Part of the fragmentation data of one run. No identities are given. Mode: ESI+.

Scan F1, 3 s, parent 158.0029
78.9972: 8; 97.0077: 45; 106.9920: 38
125.0026: 100

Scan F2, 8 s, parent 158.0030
78.9972: 9; 97.0077: 45; 106.9920: 40
125.0025: 100

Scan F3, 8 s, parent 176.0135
78.9971: 4; 97.0077: 20; 106.9920: 8
122.0193: 100; 125.0026: 22; 145.0358: 2
148.0186: 2; 158.0029: 5; 166.0294: 2
176.0139: 4

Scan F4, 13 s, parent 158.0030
78.9972: 8; 97.0076: 44; 106.9919: 42
125.0024: 100

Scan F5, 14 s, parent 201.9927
78.9973: 12; 97.0078: 88; 102.0130: 3
120.0237: 32; 130.0081: 58; 148.0186: 100
150.9821: 3; 166.0500: 3; 168.9928: 3
178.9770: 2; 196.9878: 2

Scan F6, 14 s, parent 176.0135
78.9973: 6; 97.0077: 38; 106.9920: 34
120.0240: 3; 122.0193: 79; 125.0026: 100
130.0081: 2; 148.0188: 6; 158.0031: 23
166.0292: 6; 176.0136: 17

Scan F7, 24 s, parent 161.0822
79.0293: 11; 80.0498: 3; 92.0496: 11
93.0449: 68; 94.0400: 4; 94.0528: 3
95.0605: 20; 96.0445: 24; 105.0452: 3
107.0607: 5; 108.0559: 7; 110.0602: 3
111.0553: 9; 119.0605: 20; 120.0558: 95
121.0637: 32; 134.0715: 20; 136.0511: 5
146.0591: 3; 161.0827: 100

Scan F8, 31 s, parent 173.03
97.0077: 5; 99.0033: 12; 122.0193: 67
132.0037: 19; 149.9406: 3; 150.0143: 100

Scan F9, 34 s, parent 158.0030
78.9972: 25; 97.0076: 46; 106.9919: 83
125.0024: 100; 158.0029: 3

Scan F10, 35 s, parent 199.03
78.9972: 4; 97.0077: 19; 106.9920: 41
125.0026: 100; 148.0186: 2; 158.0030: 42
176.0135: 27

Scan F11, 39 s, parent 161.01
78.9973: 4; 97.0077: 21; 102.0131: 4
120.0237: 43; 137.9898: 100; 138.0341: 8

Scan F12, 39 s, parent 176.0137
78.9972: 5; 97.0077: 27; 106.9920: 39
125.0026: 100; 148.0186: 4; 158.0031: 22
176.0136: 15

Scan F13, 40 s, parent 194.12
86.0969: 1; 97.0078: 1; 107.0493: 2
121.0889: 2; 135.0442: 29; 136.0757: 1
148.0190: 1; 148.0755: 1; 148.1125: 1
149.0598: 1; 151.0756: 1; 156.9872: 1
162.0917: 1; 166.0294: 1; 171.0027: 1
175.1186: 1; 176.0694: 1; 176.1066: 3
194.1179: 100

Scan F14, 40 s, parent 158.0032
78.9971: 10; 97.0076: 47; 106.9918: 47
125.0024: 100; 148.0184: 2; 158.0028: 2

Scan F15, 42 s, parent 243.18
102.0914: 6; 166.9711: 2; 178.9716: 3
186.9344: 8; 194.9662: 15; 196.9613: 3
204.9452: 6; 214.9295: 100; 214.9720: 4
218.9609: 2; 222.9612: 6; 228.9453: 2
232.9401: 26; 243.1823: 3

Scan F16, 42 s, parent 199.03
78.9972: 4; 97.0077: 19; 106.9920: 41
125.0026: 100; 148.0186: 2; 158.0030: 42
176.0135: 27; 184.9373: 3

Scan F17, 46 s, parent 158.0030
78.9972: 17; 97.0076: 46; 106.9919: 67
125.0024: 100; 158.0028: 2

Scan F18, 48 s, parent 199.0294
78.9972: 4; 97.0077: 19; 106.9920: 39
125.0026: 100; 148.0186: 2; 158.0031: 41
168.9748: 2; 176.0135: 27; 184.9693: 5

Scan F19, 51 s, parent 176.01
78.9971: 6; 97.0076: 28; 106.9918: 45
125.0024: 100; 130.0077: 2; 148.0184: 4
158.0028: 24; 176.0133: 11

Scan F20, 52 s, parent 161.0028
78.9972: 3; 97.0077: 19; 106.9920: 5
114.9662: 2; 120.0237: 20; 125.0026: 14
126.0914: 2; 127.0068: 2; 133.0077: 6
137.9898: 35; 138.0342: 100; 161.0028: 7

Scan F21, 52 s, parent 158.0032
78.9971: 18; 97.0075: 48; 106.9918: 71
125.0023: 100; 158.0027: 2

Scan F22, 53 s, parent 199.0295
78.9972: 4; 97.0077: 19; 106.9920: 41
125.0026: 100; 148.0186: 2; 158.0030: 42
176.0135: 28

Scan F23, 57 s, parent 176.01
78.9971: 5; 97.0075: 27; 106.9918: 44
125.0023: 100; 130.0076: 2; 148.0183: 4
158.0027: 23; 176.0132: 12

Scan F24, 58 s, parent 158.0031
78.9971: 16; 97.0075: 45; 106.9918: 65
125.0023: 100; 158.0027: 2

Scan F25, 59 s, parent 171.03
78.9973: 10; 97.0077: 80; 102.0131: 3
120.0237: 46; 130.0081: 56; 148.0186: 100

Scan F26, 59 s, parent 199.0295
78.9972: 4; 97.0077: 19; 106.9920: 41
125.0025: 100; 148.0185: 2; 158.0030: 43
176.0135: 27

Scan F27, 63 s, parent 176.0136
78.9971: 5; 97.0076: 28; 106.9919: 44
125.0024: 100; 130.0077: 2; 148.0184: 4
158.0029: 24; 176.0133: 12

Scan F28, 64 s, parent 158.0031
78.9972: 17; 97.0076: 47; 106.9918: 64
125.0024: 100; 158.0028: 3

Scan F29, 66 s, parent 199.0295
78.9972: 4; 97.0077: 19; 106.9920: 41
125.0026: 100; 148.0185: 2; 158.0030: 43
176.0135: 28

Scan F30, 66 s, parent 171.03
78.9973: 10; 97.0077: 76; 102.0131: 3
120.0237: 44; 130.0081: 56; 148.0186: 100

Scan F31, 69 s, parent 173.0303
90.9034: 4; 97.0077: 3; 99.0034: 11
122.0194: 66; 131.9299: 3; 132.0037: 19
149.9407: 9; 150.0144: 100

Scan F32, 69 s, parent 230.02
97.0077: 3; 111.0234: 13; 121.0077: 17
139.0183: 35; 163.0184: 3; 164.9974: 2
179.0132: 10; 188.9975: 6; 192.9925: 3
198.9794: 2; 203.9717: 3; 207.0083: 100

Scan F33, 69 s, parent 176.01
78.9972: 5; 97.0076: 27; 106.9919: 43
125.0024: 100; 130.0077: 2; 148.0184: 4
158.0029: 24; 176.0134: 13

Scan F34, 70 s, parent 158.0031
78.9972: 16; 97.0076: 44; 106.9919: 63
125.0024: 100; 158.0029: 2

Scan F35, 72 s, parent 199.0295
78.9972: 4; 97.0077: 19; 106.9920: 41
125.0026: 100; 148.0186: 2; 158.0030: 44
176.0135: 28

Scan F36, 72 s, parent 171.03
78.9973: 10; 97.0077: 79; 102.0131: 3
120.0237: 45; 130.0080: 57; 148.0186: 100

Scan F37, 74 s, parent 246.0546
88.0395: 2; 94.0289: 2; 95.0605: 19
97.0761: 5; 109.0763: 3; 111.0554: 13
127.0390: 2; 135.0796: 3; 138.1027: 31
143.0285: 1; 152.0820: 5; 159.0230: 5
161.0392: 9; 177.0341: 5; 179.0497: 6
179.9896: 1; 184.9817: 3; 189.9743: 1
198.9798: 3; 200.0491: 59; 203.9718: 4
205.0291: 24; 218.0599: 5; 222.9323: 8
222.9614: 9; 223.0396: 12; 229.9569: 2
246.0545: 100

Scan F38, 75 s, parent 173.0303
90.9033: 3; 97.0077: 3; 99.0033: 11
122.0193: 65; 132.0037: 19; 149.9406: 9
150.0143: 100

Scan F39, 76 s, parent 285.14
98.0964: 2; 122.0785: 3; 137.0711: 3
154.0869: 4; 182.0812: 2; 186.1001: 19
197.0923: 3; 209.0929: 4; 228.0870: 6
230.0902: 12; 233.1284: 3; 235.1443: 5
241.0393: 2; 245.1135: 100; 246.1164: 5
247.9586: 12; 248.1527: 8; 251.1396: 5
256.9642: 10; 258.9567: 4; 261.9557: 6
263.1759: 3; 266.1621: 4; 270.9611: 9
274.9523: 3; 281.1860: 22; 282.9389: 2

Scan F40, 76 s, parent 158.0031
78.9972: 17; 97.0076: 46; 106.9919: 65
125.0024: 100; 158.0029: 2

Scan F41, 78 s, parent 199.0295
78.9973: 4; 97.0077: 18; 106.9920: 41
125.0026: 100; 148.0186: 2; 158.0031: 43
176.0136: 29

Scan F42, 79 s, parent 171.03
78.9973: 9; 97.0077: 81; 102.0130: 3
120.0237: 46; 130.0081: 56; 148.0186: 100

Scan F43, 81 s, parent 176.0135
78.9971: 6; 97.0076: 27; 106.9919: 43
125.0024: 100; 130.0077: 2; 148.0184: 4
158.0029: 24; 176.0133: 13

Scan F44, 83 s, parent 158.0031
78.9972: 15; 97.0076: 46; 106.9919: 62
125.0024: 100; 158.0028: 2

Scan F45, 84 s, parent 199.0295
78.9972: 4; 97.0077: 19; 106.9920: 40
125.0026: 100; 148.0186: 2; 158.0031: 43
176.0135: 29

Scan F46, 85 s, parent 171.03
78.9973: 10; 97.0077: 80; 102.0130: 3
120.0237: 46; 130.0081: 57; 148.0186: 100

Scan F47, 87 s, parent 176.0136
78.9972: 5; 97.0076: 27; 106.9919: 42
125.0025: 100; 130.0078: 2; 148.0185: 4
158.0029: 24; 176.0135: 13

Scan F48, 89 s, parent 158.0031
78.9972: 15; 97.0076: 46; 106.9919: 62
125.0025: 100; 158.0029: 2

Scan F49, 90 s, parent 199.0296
78.9973: 4; 97.0078: 19; 106.9921: 41
125.0027: 100; 158.0032: 44; 176.0137: 29

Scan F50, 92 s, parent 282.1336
88.0760: 2; 105.0700: 3; 107.0858: 2
120.0811: 2; 132.0808: 2; 149.0965: 10
151.0757: 9; 152.1074: 4; 160.0765: 3
176.1074: 2; 178.0867: 16; 190.1234: 2
191.1074: 5; 194.1178: 10; 212.9323: 5
218.1175: 3; 222.1124: 4; 222.9615: 6
224.0923: 12; 235.9934: 7; 236.1286: 28
240.1235: 6; 240.9285: 2; 247.9588: 2
254.0043: 4; 263.9874: 2; 264.1244: 2
282.1341: 100

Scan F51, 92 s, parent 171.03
78.9973: 10; 97.0078: 78; 102.0131: 3
120.0238: 45; 130.0082: 56; 148.0187: 100

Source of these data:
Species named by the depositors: Pseudonitzschia
Acquired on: Q-Exactive
Setting: coastal seawater site
Extract: unfiltered
Material: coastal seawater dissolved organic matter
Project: Pseudonitzschia Metabolomes
Keywords: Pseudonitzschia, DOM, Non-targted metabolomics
